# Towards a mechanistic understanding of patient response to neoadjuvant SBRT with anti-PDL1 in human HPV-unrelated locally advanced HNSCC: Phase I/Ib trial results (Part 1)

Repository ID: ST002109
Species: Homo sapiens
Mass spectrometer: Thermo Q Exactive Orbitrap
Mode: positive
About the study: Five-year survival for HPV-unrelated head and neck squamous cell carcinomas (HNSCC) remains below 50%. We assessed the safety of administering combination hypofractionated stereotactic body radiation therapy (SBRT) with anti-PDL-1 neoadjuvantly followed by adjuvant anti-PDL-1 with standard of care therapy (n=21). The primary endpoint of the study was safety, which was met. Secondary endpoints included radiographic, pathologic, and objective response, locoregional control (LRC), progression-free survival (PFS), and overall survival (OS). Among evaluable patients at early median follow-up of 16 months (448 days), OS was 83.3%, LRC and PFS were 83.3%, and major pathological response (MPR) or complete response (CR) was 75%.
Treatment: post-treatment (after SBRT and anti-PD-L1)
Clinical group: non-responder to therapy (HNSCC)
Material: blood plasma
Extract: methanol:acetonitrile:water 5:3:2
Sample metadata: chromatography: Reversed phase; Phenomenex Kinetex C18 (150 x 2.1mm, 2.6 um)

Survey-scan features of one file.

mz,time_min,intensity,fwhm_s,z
628.194,1.75,3.9e5,15,-
371.019,1.75,3.6e5,9,1
227.175,1.75,2.0e6,2,1
102.034,1.75,1.3e6,13,-
118.050,1.75,6.4e5,10,-
111.039,1.75,5.8e5,6,-
94.046,1.76,6.2e5,12,-
130.050,1.76,1.5e6,25,-
114.092,1.76,1.1e6,3,-
160.133,1.76,8.4e5,1,-
114.128,1.76,4.1e5,2,-
265.118,1.77,2.3e6,2,1
737.841,1.78,3.6e5,2,-
212.118,1.79,3.2e6,2,1
180.065,1.79,4.2e5,2,-
138.055,1.81,6.7e5,2,-
84.058,1.81,4.8e5,6,-
218.211,1.81,4.5e5,3,-
213.142,1.81,3.7e5,3,-
286.201,1.82,1.0e6,3,1
239.091,1.82,1.0e6,2,1
139.018,1.85,3.6e5,7,-
76.040,1.85,9.6e5,15,-
122.547,1.85,6.0e5,7,-
288.217,1.85,5.6e5,2,1
310.201,1.85,4.9e5,2,-
137.132,1.85,3.6e5,3,-
129.066,1.86,9.2e5,7,-
346.009,1.87,2.2e6,11,1
522.355,1.87,2.1e6,7,1
118.087,1.87,1.8e6,6,-
84.081,1.87,1.7e6,16,1
101.071,1.87,6.7e5,11,-
84.064,1.88,4.9e6,14,-
74.097,1.88,4.3e6,9,1
97.077,1.88,1.1e6,11,-
246.243,1.88,3.9e5,3,1
213.196,1.88,8.0e5,4,-
314.232,1.90,9.4e5,3,1
114.074,1.90,9.4e5,8,1
494.324,1.90,7.3e5,5,1
163.133,1.90,4.5e5,3,1
520.339,1.91,1.4e6,7,1
183.078,1.92,6.8e5,3,1
316.248,1.93,6.6e5,3,1
102.128,1.93,4.9e5,9,-
675.543,1.94,3.7e5,9,1
83.061,1.95,1.0e8,14,-
758.568,1.95,4.1e6,10,-
703.574,1.95,1.3e6,8,1
774.599,1.95,7.9e5,10,1
84.058,1.95,7.8e5,12,-
104.107,1.95,6.0e5,3,-
701.558,1.95,5.6e5,8,1
735.572,1.95,4.2e5,11,-
760.583,1.95,6.4e6,11,1
524.371,1.95,4.3e6,8,-
787.603,1.95,1.6e6,10,-
784.583,1.95,1.4e6,10,-
184.073,1.95,9.9e5,9,-
808.583,1.95,7.8e5,10,1
186.131,1.95,5.8e5,6,1
780.552,1.95,4.8e5,8,-
807.572,1.95,4.4e5,10,-
468.308,1.95,4.3e5,5,1
226.180,1.95,3.5e5,4,1
239.118,1.96,3.5e5,3,1
782.568,1.97,3.0e6,10,1
759.572,1.97,1.9e6,11,-
544.339,1.97,1.7e6,7,1
525.374,1.97,1.4e6,8,1
274.274,1.97,9.5e5,4,1
806.568,1.97,8.6e5,10,-
785.587,1.97,6.1e5,10,-
748.584,1.97,5.6e5,11,-
542.323,1.97,5.2e5,6,1
732.553,1.97,4.7e5,10,-
241.227,1.97,1.0e6,4,1
788.608,1.97,5.1e5,10,1
223.096,1.97,4.8e5,4,1
181.086,1.97,3.8e5,3,1
496.339,2.00,1.7e7,8,1
786.599,2.00,3.4e6,10,-
734.568,2.00,9.8e5,11,-
518.322,2.00,4.0e5,9,1
546.355,2.00,3.5e5,6,-
228.196,2.04,5.6e5,4,1
158.154,2.10,4.3e5,4,1
415.211,2.11,3.5e5,5,1
104.107,2.19,5.1e5,2,-
100.040,2.29,1.3e6,55,1
104.107,2.35,3.9e5,3,-
338.341,2.58,2.8e6,4,1
104.107,2.64,4.0e5,5,-
104.107,2.71,4.4e5,2,-
74.097,2.79,3.8e5,27,-
104.107,2.80,5.2e5,3,1
104.107,2.97,3.4e5,2,-
104.107,3.02,6.1e5,2,-
104.107,3.08,4.3e5,2,-
760.584,3.12,5.0e5,5,1
84.045,3.12,3.5e5,23,-
786.600,3.12,3.4e5,4,1
782.567,3.12,3.3e5,5,1
104.107,3.17,3.5e5,3,-
75.056,3.25,8.5e5,3,-
117.066,3.25,7.9e5,58,-
111.092,3.25,3.8e5,4,-
144.982,3.25,3.5e5,23,-
140.082,3.30,1.2e7,57,1
111.092,3.30,6.1e5,4,-
84.045,3.30,3.9e5,12,-
130.050,3.30,3.5e5,57,-
104.107,3.39,4.3e5,1,-
223.063,3.43,3.4e5,45,-
83.061,3.43,3.7e7,32,-
144.982,3.44,3.8e5,12,-
82.049,3.48,4.7e5,24,-
100.064,3.49,5.1e6,28,-
72.069,3.49,2.6e6,31,1
84.081,3.49,1.7e6,31,1
68.050,3.49,8.4e5,31,-
336.326,3.52,3.6e5,2,1
179.093,3.53,3.7e6,34,1
163.098,3.53,3.2e6,27,1
138.066,3.53,1.5e6,28,-
161.082,3.53,1.1e6,27,-
137.082,3.53,9.0e5,32,1
120.056,3.53,7.9e5,24,-
166.097,3.53,5.8e5,39,1
135.079,3.53,5.7e5,34,-
148.087,3.53,5.1e5,25,1
160.074,3.53,4.9e5,30,-
125.071,3.53,4.0e5,36,-
107.061,3.53,3.8e5,28,-
165.077,3.53,3.5e5,27,1
135.067,3.53,3.5e5,27,-
218.103,3.53,3.4e5,31,1
371.101,3.54,4.7e5,34,1
154.097,3.54,4.3e5,36,1
96.069,3.55,3.5e5,18,-
125.090,3.59,3.6e5,28,-
197.103,3.59,3.3e5,43,-
69.046,3.60,5.5e5,23,-
85.077,3.61,2.4e6,25,1
111.092,3.61,6.3e5,25,-
126.103,3.61,5.6e5,23,-
87.092,3.62,4.5e5,14,1
84.064,3.64,1.9e6,32,-
121.064,3.66,6.2e5,28,-
112.087,3.67,5.1e5,10,-
124.087,3.69,5.4e6,28,-
80.050,3.69,4.1e5,27,-
81.045,3.70,9.3e6,25,-
99.056,3.70,5.6e6,24,1
85.040,3.70,5.5e6,28,-
113.071,3.70,5.2e6,28,-
76.040,3.70,3.0e6,4,1
122.071,3.70,2.9e6,28,1
101.071,3.70,2.8e6,37,-
71.061,3.70,1.9e6,34,-
98.072,3.70,1.9e6,27,-
95.061,3.70,1.6e6,27,-
124.051,3.70,1.6e6,27,-
97.077,3.70,1.3e6,27,1
74.061,3.70,1.2e6,5,-
136.087,3.70,1.1e6,27,1
110.072,3.70,1.1e6,27,1
72.045,3.70,8.1e5,28,-
96.056,3.70,7.2e5,24,-
108.056,3.70,6.9e5,27,-
69.046,3.70,5.0e5,4,-
115.050,3.70,4.8e5,27,-
149.082,3.70,4.8e5,27,-
84.045,3.70,4.7e5,22,-
101.035,3.70,4.5e5,7,-
134.071,3.70,4.1e5,25,1
84.056,3.70,4.1e5,24,-
96.069,3.70,4.1e5,9,-
90.056,3.70,4.1e5,3,-
109.076,3.70,3.9e5,27,-
175.098,3.70,3.9e5,22,-
100.051,3.70,3.8e5,24,-
87.056,3.70,3.7e5,27,-
111.056,3.70,3.6e5,10,-
152.082,3.70,7.4e5,32,-
123.055,3.70,4.2e5,36,1
105.043,3.78,5.7e5,3,-
90.977,3.78,3.5e5,2,-
144.982,3.79,2.6e6,1,1
122.547,3.80,1.1e7,2,-
94.046,3.80,6.8e6,2,1
760.584,3.80,5.7e6,3,1
223.988,3.80,4.1e6,2,-
758.568,3.80,4.1e6,3,1
786.599,3.80,3.1e6,3,1
111.039,3.80,2.8e6,6,-
167.013,3.80,2.5e6,2,1
782.568,3.80,2.4e6,3,1
81.521,3.80,2.3e6,3,-
139.018,3.80,1.9e6,9,1
118.050,3.80,1.4e6,2,-
784.583,3.80,1.2e6,3,1
123.041,3.80,1.1e6,2,1
147.076,3.80,1.1e6,2,-
129.066,3.80,1.0e6,2,-
95.044,3.80,9.9e5,2,-
114.559,3.80,9.6e5,2,-
90.526,3.80,8.3e5,3,-
94.546,3.80,8.2e5,2,-
734.568,3.80,7.7e5,3,1
164.067,3.80,7.3e5,3,1
279.647,3.80,7.0e5,3,2
806.568,3.80,6.8e5,3,1
73.533,3.80,6.7e5,2,-
808.583,3.80,6.6e5,3,1
774.600,3.80,6.2e5,3,1
178.991,3.80,6.1e5,6,-
748.584,3.80,5.8e5,3,1
478.292,3.80,5.7e5,2,1
151.035,3.80,5.7e5,2,1
208.039,3.80,5.6e5,2,-
97.992,3.80,5.5e5,9,-
94.547,3.80,5.1e5,2,-
398.761,3.80,4.2e5,1,2
780.552,3.80,3.9e5,4,1
399.769,3.80,3.7e5,3,2
125.986,3.80,3.7e5,2,-
102.034,3.80,1.8e7,2,1
119.082,3.80,3.0e6,5,1
102.536,3.80,1.7e6,2,-
130.522,3.80,1.6e6,2,-
195.993,3.80,1.4e6,15,-
108.023,3.80,1.2e6,5,-
123.049,3.80,1.1e6,3,-
104.107,3.80,8.1e5,2,-
149.988,3.80,7.4e5,6,-
140.951,3.80,4.4e5,7,-
468.308,3.82,1.9e6,4,1
184.073,3.82,1.1e6,4,-
343.285,3.82,5.3e5,5,2
544.339,3.82,4.7e5,5,1
701.558,3.82,3.7e5,5,1
703.574,3.82,1.4e6,5,1
84.058,3.82,4.6e5,3,-
520.339,3.83,5.1e6,5,1
205.082,3.85,2.0e6,16,1
104.107,3.85,5.9e5,2,-
83.061,3.85,8.1e7,18,1
177.087,3.85,2.6e7,17,1
522.355,3.85,4.0e6,6,1
84.081,3.85,2.8e6,12,1
74.097,3.85,2.2e6,5,1
524.371,3.85,2.2e6,7,1
102.055,3.85,1.8e6,13,-
167.998,3.85,1.7e6,16,-
110.020,3.85,1.4e6,7,-
496.339,3.85,1.2e6,8,1
194.525,3.85,7.0e5,8,2
97.077,3.85,6.9e5,16,-
84.058,3.85,6.7e5,17,-
131.534,3.85,4.7e5,7,-
112.018,3.85,4.5e5,5,-
378.041,3.85,4.4e5,8,-
111.021,3.86,1.1e6,7,-
174.012,3.86,7.9e5,11,2
84.045,3.86,5.2e5,6,-
369.351,3.88,4.2e5,6,1
109.522,3.90,1.9e6,9,-
371.019,3.90,5.9e5,8,-
512.334,3.90,5.5e5,4,1
74.097,3.91,1.5e6,7,-
84.045,3.92,5.7e5,1,-
187.071,3.93,5.5e6,15,-
317.056,3.93,1.6e6,14,1
74.061,3.96,5.5e5,9,-
134.045,3.98,7.3e5,14,-
74.061,3.98,6.5e5,3,-
166.026,3.98,4.4e5,26,2
188.074,3.98,4.4e5,14,-
191.102,3.98,3.5e5,18,-
186.539,3.98,2.1e6,14,2
159.076,3.98,1.7e6,15,-
342.014,3.98,1.6e6,16,1
131.081,3.98,5.1e5,32,-
173.514,3.98,4.4e5,6,-
194.027,3.98,4.3e5,9,-
126.972,3.98,3.9e5,19,-
153.993,3.99,7.1e5,9,-
290.305,3.99,3.4e5,2,-
295.929,3.99,3.4e5,2,-
158.037,4.01,3.8e5,10,2
293.097,4.02,2.5e8,17,1
235.092,4.02,2.0e7,25,1
160.060,4.02,6.6e6,16,-
132.065,4.02,2.3e6,15,1
76.040,4.02,9.9e5,13,-
329.029,4.02,4.8e5,8,1
217.082,4.02,4.0e5,16,-
88.040,4.02,3.9e5,12,-
195.525,4.02,4.0e5,8,2
580.093,4.05,3.9e5,11,1
522.088,4.06,3.9e5,13,1
175.012,4.06,1.2e6,8,-
296.105,4.06,4.2e5,14,-
176.010,4.06,3.8e5,11,-
145.049,4.07,6.2e5,15,-
84.045,4.07,6.3e5,13,1
161.064,4.07,4.4e5,20,1
143.081,4.07,4.2e5,23,-
176.055,4.07,4.1e5,24,-
346.009,4.08,1.8e7,12,1
638.099,4.08,3.8e6,10,1
104.107,4.08,9.8e5,3,1
351.012,4.08,5.4e5,10,1
367.991,4.08,5.3e5,10,-
119.082,4.08,3.6e5,2,-
344.013,4.08,1.2e6,12,-
930.189,4.08,7.7e5,10,-
691.010,4.08,4.5e5,9,-
349.017,4.10,1.3e6,11,-
302.019,4.10,1.0e6,12,1
114.055,4.10,4.4e5,17,-
247.092,4.13,9.2e5,23,-
381.985,4.13,6.2e5,6,-
84.045,4.18,5.8e5,8,-
74.061,4.18,4.4e5,4,-
189.087,4.19,2.4e6,32,-
154.990,4.19,7.2e5,26,1
104.107,4.24,1.2e6,4,-
127.039,4.24,8.0e5,27,-
145.049,4.26,7.4e5,11,-
102.055,4.26,6.6e5,3,-
175.031,4.26,3.8e5,41,2
315.079,4.27,1.0e7,52,1
331.053,4.27,5.4e5,26,-
331.044,4.27,5.0e5,26,-
74.061,4.29,4.4e5,2,-
122.547,4.29,3.6e5,4,-
102.055,4.32,5.4e5,5,-
74.061,4.33,4.5e5,2,-
74.061,4.39,4.3e5,7,-
104.107,4.40,1.3e6,4,-
104.107,4.70,1.9e6,11,1
